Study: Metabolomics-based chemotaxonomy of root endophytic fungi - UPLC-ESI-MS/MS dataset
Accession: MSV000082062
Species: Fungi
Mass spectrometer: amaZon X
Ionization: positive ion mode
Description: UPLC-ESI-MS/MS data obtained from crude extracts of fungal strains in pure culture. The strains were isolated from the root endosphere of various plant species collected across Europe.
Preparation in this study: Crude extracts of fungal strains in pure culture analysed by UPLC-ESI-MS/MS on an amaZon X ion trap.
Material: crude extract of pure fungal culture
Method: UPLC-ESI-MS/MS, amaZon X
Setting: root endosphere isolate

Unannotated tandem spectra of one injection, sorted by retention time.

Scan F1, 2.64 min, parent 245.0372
120.0761[66], 144.0513[7],
149.0777[8], 165.1606[5],
172.0394[20], 172.9781[5],
186.1925[70], 187.2040[19],
197.0773[8], 199.9908[5],
201.8416[7], 207.0685[13],
215.0797[15], 217.1035[72],
225.0736[100], 226.0282[13],
227.0849[28], 227.8211[10]

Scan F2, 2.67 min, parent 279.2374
121.1430[15], 149.0481[19],
157.0559[43], 161.0717[12],
167.0180[12], 170.0057[13],
171.1143[73], 177.0834[14],
191.0876[10], 208.0449[67],
209.0686[19], 213.1774[12],
233.9925[11], 259.1876[14],
261.1348[21], 261.9613[12],
263.1378[19], 264.0106[100]

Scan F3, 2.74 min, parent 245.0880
120.0785[50], 125.0526[4],
133.0988[5], 144.1410[6],
162.1469[5], 183.0779[9],
186.2270[100], 187.2067[5],
197.0410[5], 200.1021[8],
201.0521[10], 207.0933[5],
215.0403[6], 217.0986[68],
225.0525[83], 226.0940[21],
227.0170[7], 227.9926[9]

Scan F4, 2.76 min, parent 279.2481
121.1027[23], 123.0403[22],
136.9507[18], 149.0621[26],
157.1437[77], 163.0637[28],
167.0847[22], 169.0340[17],
171.0865[67], 191.0156[16],
206.9882[18], 208.0984[63],
243.1752[15], 245.0882[16],
259.1542[22], 260.8039[19],
261.1988[29], 264.0686[100]

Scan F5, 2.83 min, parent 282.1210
109.1507[8], 111.1070[7],
121.0664[13], 135.1100[16],
149.1591[25], 151.0845[7],
163.1176[10], 165.0812[7],
177.0586[10], 181.1617[8],
191.1212[16], 205.1662[10],
245.0532[14], 247.2425[100],
248.2343[9], 263.2224[17],
265.2227[72], 266.1665[20]

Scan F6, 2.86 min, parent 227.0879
125.0844[2], 135.1779[4],
139.1212[5], 145.0452[6],
150.9765[4], 153.1469[3],
165.9596[4], 167.0799[14],
180.9982[7], 181.1501[5],
182.1780[5], 183.0263[100],
184.0253[2], 197.8347[3],
207.0309[9], 208.0810[4],
209.1680[25], 223.9276[2]

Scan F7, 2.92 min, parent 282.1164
109.0840[13], 111.0902[9],
121.1404[18], 128.1168[10],
135.1267[15], 149.0585[19],
151.1328[12], 163.1387[20],
176.9960[10], 191.1810[13],
209.1191[8], 220.9908[12],
245.1129[17], 247.2359[98],
248.2013[10], 263.1491[27],
265.2216[100], 266.1018[8]

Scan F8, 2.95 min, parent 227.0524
111.1468[2], 114.0957[2],
145.0531[3], 151.0675[9],
156.9906[3], 167.1067[11],
177.2095[4], 181.1359[7],
182.1781[2], 183.0153[100],
183.9384[4], 190.0844[2],
198.9906[4], 207.0626[13],
207.8718[3], 209.0774[18],
210.0212[2], 224.9905[2]

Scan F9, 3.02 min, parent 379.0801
157.0485[100], 159.0134[77],
171.0822[80], 195.1358[39],
201.0420[40], 210.0181[39],
252.1984[54], 253.2142[72],
256.1973[34], 268.0164[70],
280.1471[33], 295.1744[34],
320.0015[51], 334.0819[56],
359.0207[60], 360.9686[73],
361.7766[43], 362.0527[66]

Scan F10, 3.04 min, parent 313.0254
133.0639[100], 135.0306[49],
140.8344[30], 145.0766[33],
147.0956[32], 165.2091[28],
172.1550[28], 177.0894[37],
188.7734[30], 251.1938[32],
254.9909[37], 270.9117[47],
277.0262[44], 283.0729[39],
293.0439[70], 294.1088[44],
294.9785[67], 295.2223[49]

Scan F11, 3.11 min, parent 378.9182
159.0581[17], 213.0715[18],
239.0896[15], 251.0376[34],
252.0035[15], 253.1022[30],
267.1155[20], 301.1369[41],
302.0320[16], 307.3464[17],
319.0447[34], 336.0217[46],
357.0438[17], 359.1039[100],
359.9772[20], 360.9995[46],
361.3018[24], 362.0821[22]

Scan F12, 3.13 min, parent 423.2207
133.0842[20], 222.8346[17],
294.8347[17], 332.1161[18],
335.9931[18], 350.4144[26],
379.1623[22], 381.6906[20],
385.8119[26], 387.0147[18],
389.0676[30], 390.1344[38],
404.0384[73], 404.3217[24],
405.1093[71], 405.4457[18],
407.0521[100], 413.8343[25]

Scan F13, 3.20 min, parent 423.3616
191.1785[14], 196.0284[16],
300.2144[23], 355.1155[16],
359.1351[14], 361.0819[16],
361.9631[16], 363.2944[13],
372.0531[17], 373.9937[14],
377.0622[36], 378.7726[14],
379.0955[45], 389.1164[39],
400.0960[19], 404.1479[100],
405.0700[40], 407.1427[91]

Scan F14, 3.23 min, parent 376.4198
121.1143[1], 159.1442[2],
195.0738[2], 250.1026[3],
251.1793[6], 300.0701[91],
301.0889[23], 318.1110[49],
319.0850[6], 331.0214[1],
332.0002[2], 339.0780[1],
340.1505[3], 357.0248[4],
358.0971[100], 359.1215[23],
361.2835[2], 371.2750[1]

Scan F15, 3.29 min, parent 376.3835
195.1708[2], 251.2192[3],
271.0530[2], 300.0605[100],
301.1045[11], 302.0831[2],
311.1399[2], 312.9697[1],
318.0804[35], 319.1241[8],
340.0973[5], 341.1570[2],
357.1133[2], 358.1440[97],
359.1202[22], 360.1482[2],
361.1216[1], 363.8582[2]

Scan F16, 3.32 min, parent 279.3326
157.0354[57], 163.1604[13],
170.1028[18], 171.1777[43],
173.1073[14], 177.0677[31],
189.1333[13], 191.0343[17],
208.0174[56], 235.2596[16],
243.1477[14], 245.1437[15],
251.0925[17], 259.1411[25],
260.0602[75], 260.9626[29],
261.1405[27], 264.0266[100]

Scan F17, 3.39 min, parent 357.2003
133.0669[100], 145.0579[29],
162.9664[8], 176.9609[18],
195.0622[18], 207.0832[17],
215.1129[6], 251.0508[28],
297.0845[7], 313.1511[29],
314.1227[6], 333.9182[8],
337.2072[9], 338.1394[10],
339.1242[16], 339.2823[9],
340.0786[14], 340.2766[10]

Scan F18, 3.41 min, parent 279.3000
119.1347[15], 121.0740[18],
157.0289[62], 163.0372[17],
170.0690[27], 171.0826[46],
177.0429[19], 191.0702[20],
193.1877[17], 207.9921[41],
208.2389[23], 216.9284[15],
247.1888[19], 259.0891[14],
260.0287[32], 261.0939[25],
263.1088[19], 264.0920[100]

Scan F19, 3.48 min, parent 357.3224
133.0844[100], 145.0099[76],
163.0552[11], 167.0659[14],
177.0727[28], 188.9655[18],
195.0249[20], 207.0488[50],
215.1960[14], 251.0436[23],
263.0740[11], 269.1018[29],
270.0748[11], 295.1928[20],
300.0060[12], 313.1503[41],
337.9255[13], 339.1760[30]

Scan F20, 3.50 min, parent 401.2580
133.1012[100], 145.0758[39],
147.0101[24], 163.0402[10],
177.0873[35], 189.0574[26],
190.0799[9], 195.0685[22],
207.0613[25], 215.1176[28],
251.0930[49], 295.1103[20],
313.1229[60], 339.1773[15],
357.1402[50], 365.1093[9],
382.1522[11], 383.1616[28]

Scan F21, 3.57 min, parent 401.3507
133.0872[100], 145.0681[44],
147.0591[8], 163.0149[9],
177.0657[32], 189.0662[36],
195.0815[24], 207.0442[30],
215.0350[19], 239.1075[11],
251.0900[41], 255.0439[7],
295.1486[29], 313.0661[40],
313.2221[8], 339.1233[17],
357.1429[45], 383.0934[18]

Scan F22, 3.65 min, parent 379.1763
159.1660[12], 171.0539[11],
185.0639[10], 189.1580[12],
200.9793[14], 235.0844[18],
253.1599[11], 273.0219[11],
293.1774[15], 318.0679[14],
319.0704[100], 333.1073[18],
341.6795[11], 359.1034[53],
359.9589[29], 360.1424[28],
360.9845[21], 362.0111[12]

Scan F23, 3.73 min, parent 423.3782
248.9281[20], 259.1781[24],
260.0292[20], 261.0118[22],
302.8032[21], 317.0874[27],
344.1468[18], 361.1102[45],
379.2039[100], 380.1477[31],
386.9992[20], 403.7717[19],
404.1733[33], 405.2039[43],
405.7410[25], 406.1945[25],
407.0978[40], 414.8976[20]

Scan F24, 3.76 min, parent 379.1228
156.8992[14], 171.0772[12],
195.1033[42], 233.0231[32],
253.1855[18], 265.0844[15],
272.1159[14], 306.0923[20],
307.1791[18], 319.0595[21],
320.0163[15], 335.0438[13],
339.8969[12], 343.0580[23],
359.0780[28], 360.1312[34],
361.0421[100], 363.9975[23]

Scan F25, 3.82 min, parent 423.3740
277.9981[41], 278.1505[23],
282.9905[32], 298.2094[31],
301.3265[38], 308.8666[37],
317.1688[52], 350.1494[53],
364.7102[25], 379.1553[100],
388.9798[70], 401.3347[26],
404.0228[35], 404.2164[25],
405.0583[26], 405.2435[23],
406.0669[50], 407.1088[45]

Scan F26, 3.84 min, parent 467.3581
257.0323[9], 273.1241[10],
317.1300[24], 334.0699[17],
361.1542[17], 379.0631[15],
405.1211[12], 407.9655[10],
423.1901[74], 424.1217[15],
428.9801[10], 432.0808[15],
445.1406[19], 446.2272[54],
447.2187[100], 448.2114[57],
449.0912[27], 450.0571[14]

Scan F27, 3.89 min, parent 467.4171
185.0217[36], 202.0533[13],
256.0532[11], 273.1511[22],
317.0958[15], 340.2795[39],
364.0216[13], 367.1782[13],
379.2587[71], 405.1352[18],
423.1884[100], 423.4864[24],
424.2365[23], 425.0738[11],
432.0487[30], 443.8980[11],
448.2430[74], 449.1564[22]

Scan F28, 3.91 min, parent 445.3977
133.0747[100], 145.1101[59],
177.0572[42], 178.0905[16],
189.0621[38], 195.0476[28],
207.0799[29], 215.0903[41],
221.0632[15], 233.0968[17],
239.1484[41], 251.0815[52],
283.1327[17], 295.1305[29],
339.1679[49], 357.1745[73],
401.1839[68], 427.2510[22]

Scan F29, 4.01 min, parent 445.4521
133.0827[92], 145.0664[59],
171.0333[19], 177.0376[79],
189.0337[46], 195.0636[31],
207.0648[28], 215.0994[27],
221.0971[16], 239.0590[43],
251.1280[37], 283.1085[19],
295.1136[37], 339.1328[21],
357.1609[62], 401.2136[100],
402.1756[15], 427.1817[21]

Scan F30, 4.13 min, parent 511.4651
226.9596[9], 257.3037[11],
267.1158[11], 286.8969[14],
321.1526[15], 368.1472[11],
379.3046[10], 384.4136[14],
406.1158[24], 418.1156[12],
422.9908[18], 423.2931[55],
450.1377[23], 467.2059[100],
470.1820[21], 479.1165[14],
482.2802[25], 493.2799[18]

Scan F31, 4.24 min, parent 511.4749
169.0518[35], 169.8339[19],
267.0469[24], 306.1157[22],
317.2538[50], 335.0218[20],
370.2406[30], 405.0842[18],
423.2718[30], 447.2095[19],
449.1369[42], 452.0219[53],
454.0032[100], 467.1174[98],
468.2410[16], 492.0854[21],
493.1767[83], 494.1309[20]

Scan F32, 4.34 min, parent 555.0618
243.1157[8], 361.0858[9],
421.2405[9], 423.2874[13],
424.1469[8], 437.9281[8],
467.2077[17], 468.4282[7],
477.8463[18], 490.2098[18],
493.2148[13], 495.9613[100],
497.0082[13], 498.0516[25],
511.2798[81], 536.1117[32],
536.3036[13], 538.2538[12]

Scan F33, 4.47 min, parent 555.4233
335.9286[36], 393.1274[21],
405.1814[40], 411.9905[22],
423.1679[20], 449.1953[92],
467.1784[36], 491.2136[39],
493.9871[23], 495.9808[75],
496.9768[21], 498.0782[38],
510.9559[32], 511.2808[100],
512.1705[63], 512.7098[21],
522.1787[52], 537.0677[23]

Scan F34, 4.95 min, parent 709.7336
215.1739[56], 221.0769[63],
283.1754[87], 295.2006[41],
303.0582[51], 353.1636[100],
371.1986[79], 427.1648[54],
471.2163[62], 533.2528[41],
621.2108[85], 629.0846[58],
646.0765[63], 647.1899[94],
665.3801[44], 691.1028[54],
691.3504[83], 692.4641[49]

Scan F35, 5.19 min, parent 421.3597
133.0955[83], 214.1180[45],
221.0796[46], 226.8151[63],
228.7444[88], 236.0962[41],
246.8291[47], 276.0549[39],
277.1016[55], 339.0682[46],
357.1198[90], 371.0982[68],
377.1802[93], 399.2049[66],
401.9654[43], 402.1547[80],
403.0439[100], 411.1150[98]

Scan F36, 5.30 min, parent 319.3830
127.0710[6], 154.9939[15],
161.0853[7], 179.1264[14],
189.0619[13], 195.0059[6],
205.0585[11], 207.0357[20],
213.0740[6], 221.1476[4],
223.0748[22], 255.1023[4],
257.1539[11], 269.0851[15],
283.0717[7], 300.0400[4],
301.1171[100], 302.1124[14]

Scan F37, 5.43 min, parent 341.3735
215.0298[4], 239.1317[2],
257.2149[2], 263.0218[2],
278.9622[2], 281.1697[3],
295.1160[2], 296.0238[6],
297.0673[12], 298.0852[2],
305.0496[2], 311.0001[100],
312.0055[21], 321.1091[4],
322.0039[2], 322.9712[77],
324.0058[16], 325.0987[2]

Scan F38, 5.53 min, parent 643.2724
323.1550[15], 325.0887[4],
341.0854[35], 342.1128[22],
449.1818[5], 510.9594[4],
512.3302[4], 553.0686[5],
575.3086[5], 581.1284[6],
599.2374[12], 600.1223[6],
623.0944[11], 623.7942[3],
624.1912[11], 625.0400[8],
641.2328[4], 643.2705[100]

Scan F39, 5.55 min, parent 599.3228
303.1044[47], 310.9291[17],
319.1197[18], 321.0771[20],
323.2006[15], 341.1862[24],
499.6782[21], 534.2126[16],
535.2397[22], 536.9963[15],
555.2017[95], 556.2577[17],
563.0292[15], 580.0621[61],
580.2545[33], 581.1501[100],
582.1953[63], 582.9799[25]

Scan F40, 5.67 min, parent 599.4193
261.0237[38], 303.0962[33],
323.1142[30], 374.0684[28],
465.0533[29], 467.2187[37],
475.0845[28], 515.3329[35],
537.1140[40], 538.4272[33],
555.2603[100], 556.2270[83],
556.9413[34], 566.2196[46],
580.0829[52], 581.2231[36],
582.2112[78], 583.1356[49]

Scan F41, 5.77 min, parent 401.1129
133.0553[3], 145.0728[3],
147.0687[4], 239.0569[2],
309.0189[3], 314.0637[2],
323.0067[100], 324.0078[15],
337.0731[2], 339.0938[3],
341.0478[50], 341.9727[5],
353.0203[2], 355.1531[4],
381.0513[3], 382.1447[6],
383.1458[11], 384.1085[5]

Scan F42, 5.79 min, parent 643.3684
344.9807[24], 361.0555[25],
362.9433[30], 423.1429[25],
481.1395[27], 499.1536[31],
511.2784[28], 581.2007[60],
597.1266[27], 599.1862[100],
600.1638[49], 608.0132[49],
623.7481[44], 624.1004[92],
624.3172[31], 625.0965[51],
625.3134[30], 626.1382[95]

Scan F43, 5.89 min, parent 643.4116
580.0708[11], 581.1032[13],
581.9506[27], 582.9901[9],
594.0055[12], 597.0668[15],
598.0188[16], 599.2159[19],
599.9529[20], 600.9328[12],
612.0102[9], 616.0167[100],
617.0454[31], 623.0225[9],
624.1100[10], 625.1411[20],
625.9813[18], 626.9768[16]

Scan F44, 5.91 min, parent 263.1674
147.0339[10], 149.0843[11],
157.0643[19], 173.0682[11],
175.1185[12], 176.0222[12],
185.1634[13], 191.0198[13],
198.9583[9], 209.0726[14],
215.0596[20], 217.1119[39],
218.9895[100], 227.1483[17],
231.0094[11], 235.0539[85],
243.0749[35], 245.0769[76]

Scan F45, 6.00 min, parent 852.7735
380.3441[2], 381.2717[3],
398.3127[19], 399.3811[5],
560.3291[8], 562.2397[3],
588.3151[5], 589.2723[4],
618.3953[3], 688.4382[8],
689.3956[4], 704.5894[3],
706.4271[100], 707.3727[44],
708.4540[13], 832.4682[9],
833.3706[2], 850.4828[17]

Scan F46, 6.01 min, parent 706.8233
364.0537[2], 366.2972[2],
380.2265[11], 381.3487[3],
398.3011[57], 399.3573[22],
414.0219[2], 482.4279[2],
514.1782[1], 543.4239[1],
550.8342[2], 553.1157[3],
560.3433[100], 561.3537[48],
562.3669[9], 687.4749[5],
688.3029[1], 690.2099[1]

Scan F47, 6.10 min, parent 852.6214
380.3336[6], 398.3536[11],
560.3860[6], 588.3677[15],
589.2983[6], 602.3888[4],
618.3604[17], 619.4262[5],
688.4284[34], 689.4810[16],
704.4042[4], 706.4275[100],
707.4044[47], 708.3507[12],
832.4399[26], 833.5108[11],
834.4203[4], 850.4500[23]

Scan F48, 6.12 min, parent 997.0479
398.3593[5], 706.4669[23],
707.4722[16], 734.4400[26],
735.4229[10], 764.4810[42],
765.4837[16], 834.5155[65],
835.5320[24], 836.4641[6],
850.5221[21], 851.5181[9],
852.5317[100], 853.4866[54],
854.5071[14], 978.5222[39],
979.5426[26], 980.5718[6]

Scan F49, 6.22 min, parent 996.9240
398.3573[6], 706.4128[15],
707.4664[9], 734.4615[21],
735.4255[10], 764.4807[22],
765.4512[12], 834.4856[50],
835.4914[23], 836.5759[6],
850.5430[27], 851.5047[14],
852.5204[100], 853.4929[42],
854.4900[11], 978.5396[35],
979.5190[20], 994.4688[5]

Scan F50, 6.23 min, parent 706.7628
380.3244[7], 381.3843[5],
398.3414[37], 399.2933[8],
526.9792[2], 560.3433[100],
561.3516[34], 562.3569[7],
643.1472[3], 659.0126[3],
686.2905[2], 687.2234[7],
688.1821[4], 688.4696[3],
689.0536[4], 689.3683[3],
689.9951[3], 704.4541[8]

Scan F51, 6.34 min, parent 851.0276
380.3420[6], 398.2771[8],
560.3584[9], 588.3263[7],
595.0681[4], 613.0939[6],
618.3236[5], 688.4077[24],
689.3740[7], 704.4733[9],
705.3177[5], 706.4177[100],
707.3933[34], 724.1743[9],
725.0963[5], 831.2733[12],
832.3923[17], 833.3137[8]

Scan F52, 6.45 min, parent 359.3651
135.0441[4], 147.0935[3],
189.0565[15], 190.1082[2],
275.1643[1], 341.1237[100],
342.1213[23]

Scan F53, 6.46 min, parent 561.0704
157.1374[9], 159.0285[12],
167.1158[7], 171.1198[15],
173.1423[9], 185.0950[23],
199.1205[91], 200.1819[14],
209.1025[12], 217.1188[14],
227.0562[14], 227.2375[9],
245.1021[100], 246.1237[15],
263.0448[54], 263.2116[13],
281.0983[98], 281.7796[13]

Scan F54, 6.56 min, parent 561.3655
155.1129[5], 157.0590[19],
163.0641[14], 167.0435[5],
171.1330[7], 185.1638[23],
186.1584[7], 199.1191[49],
200.1606[6], 209.0490[6],
217.1356[19], 227.0897[20],
245.0999[100], 246.0561[15],
263.1059[56], 264.2023[10],
281.0701[78], 282.0333[12]

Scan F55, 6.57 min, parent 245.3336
129.1155[6], 131.0363[6],
133.1478[5], 143.0533[9],
145.1018[7], 157.1055[15],
159.0490[11], 165.0916[7],
171.0749[9], 173.1461[7],
183.0390[5], 185.1325[27],
189.0062[7], 199.1008[100],
200.0545[5], 209.0688[6],
217.1560[23], 227.0911[39]

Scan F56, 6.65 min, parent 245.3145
117.0835[7], 131.1091[10],
133.1095[6], 143.1345[9],
145.0967[7], 157.0658[13],
159.1620[11], 163.1172[6],
171.0531[12], 173.1291[8],
183.1039[9], 185.0929[38],
199.1201[100], 201.1386[8],
203.0800[5], 209.1197[10],
217.1320[21], 227.0594[46]

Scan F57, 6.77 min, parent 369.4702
163.0516[3], 171.0304[12],
172.0121[1], 181.0556[3],
199.0818[7], 200.0463[1],
241.0536[3], 242.0000[1],
249.1448[1], 261.0293[2],
277.1124[1], 283.0734[2],
285.1451[4], 307.1396[5],
325.0861[100], 326.0999[14],
333.0772[2], 351.0614[3]

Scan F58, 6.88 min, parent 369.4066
171.0119[16], 199.0463[7],
207.0244[13], 241.0183[10],
243.0917[5], 249.0349[23],
267.0319[16], 285.0508[17],
286.1360[3], 293.1194[10],
307.0793[18], 325.0781[100],
326.0506[12], 333.1028[27],
334.1559[4], 350.0218[5],
351.0861[63], 352.0870[6]

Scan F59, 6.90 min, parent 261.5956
119.1273[8], 145.0368[10],
155.0462[8], 159.0675[10],
173.0350[13], 177.1204[11],
181.0420[7], 183.1263[14],
187.1620[15], 197.1034[18],
201.0818[24], 215.1122[64],
217.0611[7], 225.1043[20],
233.1093[7], 243.1096[100],
244.1067[8], 245.0355[13]

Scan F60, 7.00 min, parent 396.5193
145.0363[24], 253.0854[23],
309.1011[25], 311.1479[32],
333.1428[30], 335.0959[29],
351.0576[74], 352.0844[25],
353.2860[46], 363.1615[54],
376.1890[31], 377.1827[100],
378.0713[78], 379.0596[34],
380.0292[45], 381.2596[64],
382.3044[30], 394.2578[30]
